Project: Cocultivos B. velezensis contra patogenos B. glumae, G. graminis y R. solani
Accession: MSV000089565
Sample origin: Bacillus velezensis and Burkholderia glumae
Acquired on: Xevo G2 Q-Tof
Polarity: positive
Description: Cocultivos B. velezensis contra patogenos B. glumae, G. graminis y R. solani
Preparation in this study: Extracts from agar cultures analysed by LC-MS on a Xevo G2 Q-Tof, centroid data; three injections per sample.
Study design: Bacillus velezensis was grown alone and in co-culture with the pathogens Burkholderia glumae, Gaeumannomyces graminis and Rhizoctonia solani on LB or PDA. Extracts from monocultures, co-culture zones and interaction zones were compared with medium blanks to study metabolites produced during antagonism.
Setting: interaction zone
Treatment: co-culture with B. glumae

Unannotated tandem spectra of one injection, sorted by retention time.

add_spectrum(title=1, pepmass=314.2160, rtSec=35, data={70.0666: 528, 70.0732: 165, 77.0423: 99, 83.0758: 220, 84.0472: 102, 84.0849: 999, 85.0907: 119, 86.0985: 195, 93.0465: 138, 95.0660: 108, 97.0790: 194, 98.0658: 118, 100.0810: 144, 110.0760: 387, 111.0962: 105, 120.0554: 160, 126.0980: 203, 130.0900: 257, 136.1038: 99, 138.1326: 112, 154.0939: 112, 154.1266: 624, 156.1407: 215, 159.0957: 150, 172.1033: 103, 209.8779: 105, 217.1693: 121, 219.1529: 104})

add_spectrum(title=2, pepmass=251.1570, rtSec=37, data={81.0484: 99, 82.0557: 109, 83.0640: 197, 86.1003: 27, 93.0483: 270, 94.0531: 28, 95.0636: 65, 98.0634: 50, 110.0750: 999, 111.0780: 49, 125.0749: 68, 167.1230: 52, 178.1395: 105, 195.1187: 94})

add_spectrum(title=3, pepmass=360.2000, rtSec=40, data={70.0685: 999, 71.0732: 68, 83.0626: 64, 84.0843: 157, 86.1014: 150, 90.9800: 115, 91.0583: 56, 98.0646: 177, 103.0596: 64, 105.0721: 86, 107.0535: 58, 109.0836: 57, 110.0744: 98, 119.0771: 102, 120.0850: 217, 123.1009: 80, 135.0948: 67, 137.1028: 58, 140.1104: 95, 141.1086: 71, 142.1265: 197, 149.8771: 64, 154.0905: 75, 155.0801: 61, 163.0883: 61, 183.0862: 112, 226.1680: 119, 287.1636: 58})

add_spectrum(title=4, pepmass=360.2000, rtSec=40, data={70.0686: 999, 84.0826: 95, 86.0994: 125, 90.9808: 141, 95.0641: 73, 97.0778: 96, 98.0623: 190, 98.0986: 56, 99.0694: 64, 105.0737: 54, 110.0751: 92, 119.0798: 57, 120.0858: 281, 122.0790: 62, 123.0915: 97, 124.1075: 75, 136.0396: 65, 139.1277: 68, 142.1248: 189, 149.1129: 124, 154.1215: 94, 156.1431: 204, 177.1456: 90, 252.1469: 66, 263.1433: 120, 264.0990: 74, 265.1023: 75, 273.0883: 88})

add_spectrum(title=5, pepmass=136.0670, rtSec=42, data={65.0163: 33, 67.0322: 38, 92.0278: 511, 93.0297: 26, 94.0431: 81, 109.0547: 31, 119.0392: 999, 119.0686: 24, 120.0419: 61, 136.0664: 167})

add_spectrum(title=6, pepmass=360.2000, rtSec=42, data={70.0684: 999, 84.0834: 78, 85.0436: 53, 85.0747: 61, 86.0997: 64, 91.0571: 62, 95.0641: 118, 96.0838: 54, 98.0638: 141, 104.0597: 65, 105.0881: 54, 106.0700: 99, 110.0735: 186, 120.0817: 122, 125.0696: 75, 130.0688: 64, 142.1260: 334, 150.1167: 68, 151.0834: 81, 154.0814: 51, 178.1137: 59, 181.1433: 111, 183.1550: 93, 199.1259: 56, 205.1755: 103, 262.1235: 77, 263.1454: 65, 264.1516: 54})

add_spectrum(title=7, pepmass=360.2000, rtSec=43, data={70.0675: 999, 81.0449: 46, 86.0998: 145, 90.9795: 47, 109.0804: 53, 110.0762: 86, 113.1098: 46, 120.0864: 193, 121.0656: 46, 126.0613: 69, 136.0987: 50, 137.1112: 56, 142.1040: 78, 142.1281: 390, 144.0902: 47, 148.0832: 50, 156.1447: 58, 157.0845: 55, 166.0962: 64, 166.1383: 58, 194.1340: 124, 204.1352: 69, 217.1417: 107, 226.1480: 54, 245.1534: 49, 263.1487: 70, 273.0713: 57, 280.1428: 77})

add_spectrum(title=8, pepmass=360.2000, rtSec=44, data={70.0680: 999, 71.0705: 40, 84.0873: 46, 86.0703: 38, 86.0971: 53, 87.1029: 40, 95.0643: 58, 98.0668: 105, 103.0622: 41, 104.0556: 37, 110.0772: 52, 115.0550: 33, 116.0793: 47, 120.0845: 127, 124.1046: 58, 125.0751: 36, 140.0695: 34, 142.1282: 275, 143.1302: 34, 162.1203: 40, 169.0817: 35, 205.1732: 56, 214.1474: 45, 217.1394: 48, 249.0706: 42, 263.1453: 111, 273.0470: 56, 323.0336: 36})

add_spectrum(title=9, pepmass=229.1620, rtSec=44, data={70.0674: 678, 84.0509: 169, 85.0466: 395, 86.1018: 258, 91.0588: 294, 93.1150: 205, 94.0616: 201, 95.0618: 173, 96.0432: 208, 97.0803: 265, 103.0581: 184, 105.0713: 176, 107.0681: 180, 109.0821: 176, 115.0592: 293, 117.0626: 279, 118.0699: 166, 119.0794: 184, 123.0953: 275, 130.0708: 999, 131.0682: 166, 132.0848: 244, 137.0790: 678, 141.1006: 342, 156.0852: 378, 160.0719: 187, 162.0868: 184, 186.1139: 173})

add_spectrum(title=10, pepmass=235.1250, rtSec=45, data={70.0684: 88, 81.0476: 144, 82.0557: 155, 83.0637: 235, 91.0580: 84, 93.0483: 281, 103.0574: 59, 104.0571: 21, 110.0749: 999, 111.0769: 58, 118.0687: 171, 119.0766: 240, 120.0829: 50, 121.0442: 35, 121.0805: 26, 154.0775: 21, 162.1075: 58, 235.1244: 26})

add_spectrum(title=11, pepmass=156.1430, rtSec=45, data={70.0691: 179, 81.0484: 172, 82.0691: 39, 89.0428: 43, 90.0479: 21, 92.0279: 89, 100.0766: 55, 102.0515: 39, 103.0579: 99, 105.0742: 23, 115.0573: 256, 117.0621: 150, 119.0388: 196, 128.0597: 71, 129.0619: 22, 130.0692: 999, 131.0818: 23, 132.0847: 99, 140.0536: 34, 141.0625: 21, 142.0670: 92, 143.0775: 128, 154.0682: 22})

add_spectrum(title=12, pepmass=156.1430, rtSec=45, data={70.0689: 159, 77.0435: 49, 81.0490: 79, 82.0714: 33, 84.0826: 20, 86.0980: 25, 92.0274: 59, 94.0719: 26, 96.0833: 56, 100.0815: 34, 103.0570: 119, 108.0844: 21, 115.0584: 298, 116.0556: 44, 117.0609: 212, 119.0397: 190, 128.0542: 61, 128.0692: 20, 129.0615: 26, 130.0696: 999, 131.0729: 34, 132.0861: 98, 138.0746: 38, 141.0669: 20, 142.0706: 101, 143.0791: 132, 154.0648: 29})

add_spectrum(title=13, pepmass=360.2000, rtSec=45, data={70.0683: 999, 71.0737: 110, 84.0851: 69, 86.1000: 76, 98.0644: 111, 103.0574: 51, 105.0723: 61, 109.0791: 90, 120.0832: 181, 120.0945: 51, 123.0953: 49, 124.1034: 65, 126.0977: 70, 130.0606: 112, 137.1005: 162, 137.1156: 48, 142.1252: 738, 151.1302: 58, 156.1457: 61, 158.0858: 65, 159.0538: 84, 175.1325: 55, 176.0797: 61, 227.1061: 53, 246.1737: 50, 263.1412: 65, 263.1581: 49, 264.1471: 54})

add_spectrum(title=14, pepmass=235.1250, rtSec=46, data={70.0683: 81, 77.0426: 29, 81.0482: 150, 82.0558: 156, 83.0635: 216, 91.0576: 122, 93.0482: 280, 98.0628: 21, 103.0577: 96, 104.0576: 39, 105.0731: 27, 110.0751: 999, 111.0785: 52, 118.0689: 281, 119.0766: 463, 120.0828: 84, 121.0435: 31, 154.0775: 35, 162.1073: 66, 172.1177: 27, 190.1290: 21, 235.1247: 20})

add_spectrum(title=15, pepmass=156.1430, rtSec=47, data={70.0697: 614, 77.0406: 166, 79.0452: 60, 79.0551: 89, 80.0527: 183, 81.0487: 352, 82.0680: 301, 84.0846: 240, 86.0990: 84, 89.0465: 101, 94.0646: 59, 96.0857: 89, 98.0477: 79, 101.0344: 221, 103.0567: 87, 108.0845: 80, 115.0600: 307, 116.0545: 85, 117.0585: 166, 119.0400: 382, 128.0513: 131, 128.0955: 75, 129.0566: 107, 130.0706: 999, 132.0720: 90, 132.0917: 81, 138.0702: 164, 143.0748: 121})

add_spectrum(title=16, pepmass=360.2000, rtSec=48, data={70.0686: 999, 84.0508: 77, 86.0988: 81, 91.0574: 84, 98.0645: 133, 104.0445: 69, 108.0444: 61, 110.0760: 90, 120.0843: 325, 125.0761: 93, 136.0523: 85, 136.0678: 59, 136.0933: 63, 139.0991: 62, 141.0662: 56, 142.1263: 303, 161.1071: 78, 162.0757: 86, 162.1050: 68, 180.1172: 58, 196.1151: 70, 199.1146: 58, 210.0941: 62, 246.1238: 68, 251.1433: 89, 263.1432: 89, 276.0757: 103, 323.3611: 114})

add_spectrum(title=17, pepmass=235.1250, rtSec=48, data={70.0681: 70, 81.0481: 100, 82.0560: 115, 83.0638: 215, 91.0582: 46, 93.0486: 262, 103.0573: 35, 110.0748: 999, 111.0785: 40, 118.0692: 74, 119.0770: 151, 120.0822: 49, 162.1062: 42, 235.1224: 23})

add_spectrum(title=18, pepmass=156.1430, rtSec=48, data={70.0680: 999, 72.0838: 125, 77.0413: 96, 79.0584: 62, 80.0536: 165, 81.0486: 361, 82.0533: 82, 82.0678: 445, 84.0443: 100, 85.0423: 49, 86.0578: 45, 90.0512: 126, 91.0590: 73, 92.0301: 137, 94.0693: 101, 97.0855: 50, 100.0796: 57, 103.0591: 193, 114.0919: 45, 115.0586: 93, 117.0626: 135, 119.0406: 139, 128.0516: 67, 129.0767: 48, 130.0714: 512, 131.0707: 87, 138.0680: 117, 143.0805: 68})

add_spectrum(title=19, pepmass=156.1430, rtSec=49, data={70.0685: 999, 72.0837: 147, 73.0877: 49, 77.0449: 58, 81.0436: 224, 81.0531: 290, 82.0672: 54, 83.0708: 181, 84.0839: 168, 92.0305: 135, 94.0645: 69, 95.0625: 105, 99.1006: 56, 103.0562: 183, 104.0565: 55, 108.0862: 62, 111.0605: 51, 115.0599: 204, 117.0638: 445, 119.0352: 72, 128.0619: 148, 129.0732: 63, 130.0678: 477, 132.0860: 62, 138.0732: 101, 141.0782: 85, 143.0710: 157, 154.0730: 56})

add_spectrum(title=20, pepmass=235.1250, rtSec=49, data={70.0686: 96, 77.0424: 29, 79.0581: 29, 81.0482: 141, 82.0559: 128, 83.0642: 228, 91.0581: 137, 93.0483: 273, 93.0709: 27, 95.0632: 25, 103.0579: 103, 104.0564: 46, 105.0744: 22, 110.0752: 999, 111.0771: 42, 118.0694: 391, 119.0767: 558, 120.0836: 97, 121.0432: 40, 121.0815: 28, 157.0926: 22, 162.1093: 34, 172.1179: 34, 190.1268: 26, 235.1247: 27})

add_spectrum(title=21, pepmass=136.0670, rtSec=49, data={77.0174: 27, 92.0276: 407, 93.0301: 23, 94.0439: 78, 109.0547: 24, 110.0387: 29, 119.0392: 999, 120.0401: 56, 136.0662: 107})

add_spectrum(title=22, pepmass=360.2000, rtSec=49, data={70.0682: 812, 86.0978: 51, 91.0558: 78, 94.0696: 93, 97.0804: 71, 110.0734: 159, 115.0564: 85, 118.0710: 58, 120.0856: 153, 126.0943: 84, 128.0628: 79, 135.0957: 67, 136.0736: 118, 137.0750: 54, 137.1120: 112, 140.0872: 62, 142.1277: 999, 144.0900: 71, 149.1041: 76, 164.1141: 80, 181.0180: 55, 182.1566: 53, 188.1305: 52, 195.1216: 72, 198.1187: 78, 211.1534: 50, 219.1820: 61, 253.1519: 70})

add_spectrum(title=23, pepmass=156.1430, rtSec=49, data={57.0421: 78, 70.0686: 999, 72.0843: 115, 77.0428: 138, 79.0587: 93, 80.0512: 182, 81.0479: 285, 81.0580: 69, 82.0702: 328, 83.0740: 59, 84.0828: 135, 92.0264: 122, 94.0674: 86, 95.0700: 71, 96.0843: 74, 105.0474: 54, 112.0782: 78, 115.0578: 231, 117.0615: 116, 119.0382: 120, 127.0578: 83, 128.0496: 57, 128.0654: 80, 130.0677: 723, 132.0860: 54, 136.1202: 101, 140.0540: 80, 154.0725: 84})

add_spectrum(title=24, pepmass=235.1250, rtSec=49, data={70.0689: 65, 77.0421: 57, 79.0575: 46, 81.0479: 131, 82.0557: 114, 83.0635: 224, 91.0576: 283, 92.0622: 33, 93.0480: 248, 95.0639: 24, 103.0583: 250, 104.0572: 75, 105.0736: 43, 107.0529: 22, 110.0752: 992, 111.0782: 39, 117.0658: 39, 118.0689: 748, 119.0767: 999, 120.0831: 200, 130.0702: 25, 132.0857: 22, 154.0774: 32, 156.0849: 46, 157.0927: 33, 162.1073: 54, 172.1163: 55, 190.1268: 51})

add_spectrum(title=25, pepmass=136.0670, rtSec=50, data={65.0164: 41, 67.0325: 28, 82.0443: 21, 92.0279: 365, 93.0281: 24, 94.0437: 80, 109.0551: 26, 110.0396: 37, 119.0390: 999, 120.0413: 48, 136.0656: 118})

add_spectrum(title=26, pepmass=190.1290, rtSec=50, data={77.0420: 70, 90.0522: 29, 91.0582: 306, 92.0624: 62, 102.0480: 21, 102.0567: 22, 103.0580: 149, 104.0545: 130, 104.0687: 30, 105.0728: 71, 115.0560: 20, 116.0644: 24, 117.0643: 95, 118.0687: 999, 119.0754: 659, 120.0810: 77, 128.0620: 35, 129.0728: 22, 130.0696: 93, 132.0816: 30, 143.0768: 33, 156.0861: 71, 170.1033: 22})

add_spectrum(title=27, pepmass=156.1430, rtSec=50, data={67.0446: 86, 70.0681: 999, 72.0491: 55, 77.0452: 189, 80.0535: 134, 81.0493: 61, 81.0596: 93, 82.0678: 134, 84.0895: 68, 91.0597: 66, 92.0280: 96, 96.0862: 168, 98.0991: 79, 99.1107: 72, 100.0811: 66, 102.0564: 47, 103.0565: 90, 108.0845: 72, 114.0931: 74, 115.0602: 68, 126.0494: 51, 127.0596: 67, 127.1203: 93, 128.0560: 61, 129.1321: 46, 130.0673: 619, 131.0754: 52, 138.0810: 51})

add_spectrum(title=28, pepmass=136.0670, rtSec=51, data={65.0153: 37, 67.0328: 30, 77.0184: 22, 82.0425: 26, 92.0280: 356, 93.0285: 23, 94.0441: 110, 109.0542: 23, 110.0399: 36, 119.0392: 999, 120.0412: 55, 136.0665: 133})

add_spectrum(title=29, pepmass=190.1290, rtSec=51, data={77.0421: 81, 79.0575: 35, 91.0571: 355, 92.0633: 27, 103.0566: 103, 104.0532: 80, 105.0756: 53, 115.0571: 35, 116.0583: 48, 117.0617: 76, 118.0684: 999, 119.0754: 516, 120.0819: 90, 121.0894: 34, 127.0567: 27, 128.0594: 56, 130.0675: 31, 156.0875: 25})

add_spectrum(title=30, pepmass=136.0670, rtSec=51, data={65.0159: 22, 67.0322: 36, 82.0436: 48, 91.0576: 21, 92.0278: 371, 94.0429: 115, 109.0564: 31, 110.0386: 91, 119.0392: 999, 120.0406: 41, 136.0667: 118})

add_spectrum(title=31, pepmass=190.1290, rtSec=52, data={64.9429: 30, 77.0422: 84, 89.0391: 22, 91.0581: 524, 92.0589: 41, 92.0697: 23, 93.0716: 22, 102.0519: 47, 103.0565: 201, 104.0546: 133, 104.0711: 25, 105.0747: 76, 109.0861: 32, 117.0591: 115, 118.0695: 999, 119.0759: 819, 120.0837: 109, 128.0644: 81, 130.0679: 129, 131.0770: 33, 132.0877: 22, 144.0845: 41, 150.0492: 27, 156.0868: 49, 157.0959: 40})

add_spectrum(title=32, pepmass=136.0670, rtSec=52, data={65.0160: 36, 67.0326: 48, 82.0441: 33, 92.0278: 375, 93.0297: 22, 94.0447: 96, 110.0394: 83, 119.0390: 999, 120.0387: 46, 136.0662: 114})

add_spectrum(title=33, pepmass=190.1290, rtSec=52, data={65.0399: 28, 77.0407: 110, 79.0561: 32, 91.0580: 381, 92.0627: 74, 103.0579: 145, 104.0546: 113, 104.0694: 24, 105.0750: 60, 115.0574: 21, 116.0569: 32, 117.0616: 124, 118.0689: 999, 119.0756: 604, 120.0822: 87, 128.0659: 46, 129.0732: 21, 130.0710: 87, 132.0873: 23, 134.0562: 23, 156.0840: 69, 157.0903: 30})

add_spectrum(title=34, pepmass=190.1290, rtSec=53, data={71.0716: 23, 77.0420: 47, 91.0570: 326, 92.0604: 76, 103.0574: 121, 104.0535: 100, 104.0665: 42, 105.0741: 62, 116.0634: 46, 117.0608: 75, 118.0690: 999, 119.0758: 638, 120.0830: 95, 128.0616: 24, 129.0743: 30, 130.0710: 66, 156.0854: 54, 157.0941: 27, 165.1129: 23})

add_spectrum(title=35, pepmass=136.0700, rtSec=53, data={65.0175: 38, 67.0327: 24, 77.0170: 27, 82.0432: 54, 92.0276: 344, 94.0446: 94, 109.0541: 46, 110.0379: 115, 119.0392: 999, 120.0395: 61, 136.0665: 106})

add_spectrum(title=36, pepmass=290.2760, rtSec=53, data={74.0648: 23, 84.0472: 33, 88.0795: 999, 89.0812: 40, 91.0586: 87, 97.0796: 20, 107.0461: 26, 118.0890: 116, 119.0391: 36, 130.0715: 89, 136.0656: 281, 137.0675: 22, 141.0593: 21, 158.0652: 24, 242.2559: 684, 243.2569: 107, 272.2627: 32, 290.2793: 24})

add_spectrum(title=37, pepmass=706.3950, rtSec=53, data={70.0685: 29, 116.0742: 53, 119.0773: 30, 136.0800: 78, 172.1188: 21, 190.1282: 999, 191.1314: 89, 233.1346: 393, 234.1367: 45, 261.1302: 112, 279.1411: 51, 303.2142: 85, 331.2102: 45})

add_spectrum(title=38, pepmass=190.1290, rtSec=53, data={70.0699: 27, 77.0425: 25, 91.0579: 372, 92.0627: 58, 103.0588: 127, 104.0532: 109, 105.0749: 65, 115.0553: 25, 116.0627: 38, 117.0635: 85, 118.0690: 999, 119.0763: 518, 120.0824: 73, 130.0713: 67, 143.0776: 36, 156.0851: 61, 157.0941: 23})

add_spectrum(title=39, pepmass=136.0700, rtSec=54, data={65.0157: 33, 77.0175: 31, 80.0543: 22, 82.0443: 53, 91.0592: 27, 92.0287: 426, 94.0427: 117, 107.0621: 33, 109.0519: 24, 110.0389: 163, 119.0396: 999, 120.0421: 54, 136.0666: 113})

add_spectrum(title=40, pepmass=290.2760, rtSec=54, data={84.0493: 23, 88.0336: 24, 88.0793: 999, 89.0839: 109, 91.0568: 53, 98.0638: 21, 103.0573: 38, 107.0517: 62, 114.0571: 43, 117.0638: 23, 118.0918: 139, 119.0389: 48, 119.0540: 34, 130.0692: 98, 131.0717: 35, 132.0511: 75, 136.0671: 359, 146.0644: 59, 157.0810: 28, 158.0638: 47, 160.0872: 22, 174.0839: 22, 191.0888: 28, 242.2542: 780, 242.2945: 22, 243.2572: 105, 244.2678: 23, 290.2771: 37})

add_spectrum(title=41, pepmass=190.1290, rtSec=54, data={77.0417: 33, 78.0337: 24, 78.0467: 26, 79.0566: 45, 91.0573: 390, 92.0637: 82, 103.0570: 162, 104.0515: 86, 104.0669: 59, 105.0785: 32, 115.0597: 81, 116.0571: 65, 117.0607: 122, 118.0687: 999, 119.0767: 675, 120.0827: 163, 128.0606: 27, 130.0711: 93, 156.0854: 54, 157.0908: 47})

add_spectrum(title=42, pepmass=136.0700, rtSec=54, data={65.0161: 23, 67.0326: 20, 77.0171: 28, 82.0419: 36, 91.0582: 27, 92.0281: 318, 94.0429: 111, 107.0575: 31, 109.0546: 23, 110.0384: 162, 119.0393: 999, 120.0218: 20, 120.0438: 47, 136.0664: 99})

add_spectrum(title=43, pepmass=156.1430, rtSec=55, data={68.0522: 133, 70.0694: 999, 77.0117: 154, 77.0410: 191, 78.0513: 103, 80.0519: 162, 81.0476: 114, 82.0673: 179, 83.0746: 220, 86.0637: 183, 87.0730: 427, 89.0363: 319, 91.0595: 104, 94.0644: 82, 96.0825: 98, 98.0666: 201, 98.0991: 170, 103.0612: 125, 108.0847: 88, 115.0597: 189, 119.0383: 182, 122.0644: 142, 128.0604: 192, 128.0958: 86, 129.0658: 347, 130.0688: 436, 140.0567: 115, 141.0603: 120})

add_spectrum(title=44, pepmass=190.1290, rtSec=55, data={71.0752: 22, 77.0436: 29, 78.0443: 37, 91.0576: 337, 92.0605: 35, 103.0565: 177, 104.0554: 117, 105.0535: 24, 105.0737: 55, 115.0587: 90, 116.0593: 54, 117.0606: 127, 118.0691: 999, 119.0763: 700, 120.0789: 101, 128.0650: 53, 130.0665: 71, 156.0829: 51})

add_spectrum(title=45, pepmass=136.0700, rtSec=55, data={67.0334: 42, 77.0162: 29, 82.0443: 73, 82.0687: 23, 91.0568: 47, 92.0281: 446, 93.0263: 25, 94.0446: 72, 95.0629: 32, 107.0610: 60, 108.0774: 43, 109.0539: 44, 110.0392: 178, 119.0391: 999, 120.0213: 38, 120.0355: 37})

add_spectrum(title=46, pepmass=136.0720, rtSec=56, data={67.0322: 32, 82.0437: 63, 91.0592: 65, 92.0281: 295, 93.0299: 41, 94.0443: 85, 107.0501: 25, 108.0728: 33, 109.0556: 20, 110.0392: 125, 119.0389: 999, 120.0420: 27})

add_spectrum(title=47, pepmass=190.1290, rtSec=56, data={77.0420: 70, 79.0638: 41, 85.0864: 26, 89.0396: 36, 90.0393: 32, 91.0574: 376, 92.0647: 94, 102.0492: 29, 103.0568: 148, 104.0526: 133, 104.0634: 73, 104.0691: 24, 105.0724: 61, 106.0798: 28, 115.0581: 60, 116.0555: 110, 117.0592: 132, 118.0691: 999, 119.0758: 617, 119.1240: 28, 120.0823: 108, 122.0084: 23, 128.0639: 40, 130.0673: 104, 143.0788: 25, 144.0821: 33, 156.0863: 50, 157.0877: 21})

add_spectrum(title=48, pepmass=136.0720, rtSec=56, data={65.0174: 54, 67.0348: 28, 78.0327: 26, 82.0416: 37, 91.0579: 42, 92.0285: 333, 93.0325: 29, 94.0429: 93, 94.0531: 38, 107.0526: 67, 107.0666: 46, 108.0715: 38, 109.0555: 48, 110.0393: 191, 119.0393: 999, 120.0251: 29, 120.0455: 87, 121.0828: 21})

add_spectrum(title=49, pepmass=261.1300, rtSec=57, data={70.0684: 146, 77.0423: 89, 91.0577: 298, 92.0608: 23, 96.0487: 37, 98.0638: 91, 107.0530: 999, 108.0561: 66, 113.0742: 68, 119.0530: 115, 136.0801: 281, 137.0819: 38, 153.0708: 36, 154.0780: 137, 155.0854: 42})

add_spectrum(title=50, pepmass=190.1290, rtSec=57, data={77.0440: 88, 78.0538: 56, 89.0404: 66, 91.0579: 442, 92.0624: 90, 93.0711: 23, 94.0645: 23, 103.0574: 133, 104.0506: 144, 104.0621: 164, 105.0500: 23, 105.0728: 27, 107.0481: 29, 115.0583: 43, 116.0539: 56, 117.0612: 120, 118.0683: 999, 119.0745: 671, 120.0826: 90, 128.0660: 50, 130.0708: 66, 130.8224: 23, 133.0613: 23, 143.1328: 27, 144.0839: 55, 154.0785: 36, 156.0822: 50, 172.0478: 26})

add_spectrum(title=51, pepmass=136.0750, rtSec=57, data={65.0162: 40, 67.0308: 32, 77.0425: 60, 80.0551: 38, 82.0444: 97, 91.0587: 102, 92.0278: 381, 92.0552: 26, 94.0436: 183, 95.0667: 57, 107.0682: 43, 108.0755: 50, 109.0803: 32, 110.0392: 77, 110.0681: 33, 119.0389: 999, 120.0227: 34, 120.0391: 82, 120.0728: 24, 121.0797: 26})
